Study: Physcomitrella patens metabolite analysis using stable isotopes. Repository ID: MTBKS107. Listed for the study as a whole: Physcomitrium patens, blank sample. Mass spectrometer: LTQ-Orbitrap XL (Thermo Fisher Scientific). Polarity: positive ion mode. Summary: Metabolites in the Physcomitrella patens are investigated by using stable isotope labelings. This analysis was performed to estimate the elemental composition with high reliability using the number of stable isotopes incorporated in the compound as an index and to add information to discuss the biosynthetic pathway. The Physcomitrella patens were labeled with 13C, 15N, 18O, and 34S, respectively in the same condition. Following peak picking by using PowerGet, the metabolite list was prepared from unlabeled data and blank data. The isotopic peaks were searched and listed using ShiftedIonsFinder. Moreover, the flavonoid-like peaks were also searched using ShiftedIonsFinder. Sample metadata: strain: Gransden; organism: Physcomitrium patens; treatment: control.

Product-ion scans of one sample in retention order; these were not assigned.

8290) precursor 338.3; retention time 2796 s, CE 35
S [>50%] | 303.3,321.3
M [10-50%] | 320.7
W [<10%] | 135.1,149.2,163.3,226.3,240.3,254.3,268.2

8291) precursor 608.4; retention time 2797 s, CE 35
S [>50%] | 184.1
M [10-50%] | 590.5
W [<10%] | 343.3,344.4,362.0,436.4,562.7,572.2,577.4,589.2

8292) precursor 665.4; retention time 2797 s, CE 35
S [>50%] | 503.5,647.4
M [10-50%] | 339.4,435.3,521.4,524.5,629.3,633.4
W [<10%] | 280.3,646.7

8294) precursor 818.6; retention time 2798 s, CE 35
S [>50%] | 603.4,607.5,647.3,765.1
M [10-50%] | 463.3,503.3,625.3,665.1,747.1,782.6

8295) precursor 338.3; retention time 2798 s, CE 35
S [>50%] | 303.3,321.3
W [<10%] | 135.2,149.2,198.2,226.2,240.3,254.3,268.2,282.3

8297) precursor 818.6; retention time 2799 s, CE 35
S [>50%] | 507.5,553.6,801.5
M [10-50%] | 508.3,525.3,621.3,641.6,657.5,661.6,775.3

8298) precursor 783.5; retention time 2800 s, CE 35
S [>50%] | 737.2,765.2
M [10-50%] | 311.1,405.2,599.1,603.4,621.6,653.3,723.7,765.8

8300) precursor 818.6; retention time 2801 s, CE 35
S [>50%] | 607.3
M [10-50%] | 463.3,585.4,603.3,621.0,625.2,647.4,665.0,747.1,764.9

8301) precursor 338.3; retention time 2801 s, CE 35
S [>50%] | 303.3,321.3
W [<10%] | 135.1,149.1,163.2,212.3,226.2,240.2,254.3,282.3

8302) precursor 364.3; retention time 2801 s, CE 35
S [>50%] | 347.0

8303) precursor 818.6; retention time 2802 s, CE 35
S [>50%] | 507.4
M [10-50%] | 508.3,553.3,554.5,656.9,657.5,661.5,719.4,783.2,801.3

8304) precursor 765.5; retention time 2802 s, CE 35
S [>50%] | 585.5,603.5
M [10-50%] | 447.4,729.3,747.5
W [<10%] | 309.3,489.5,602.8,665.4,729.9
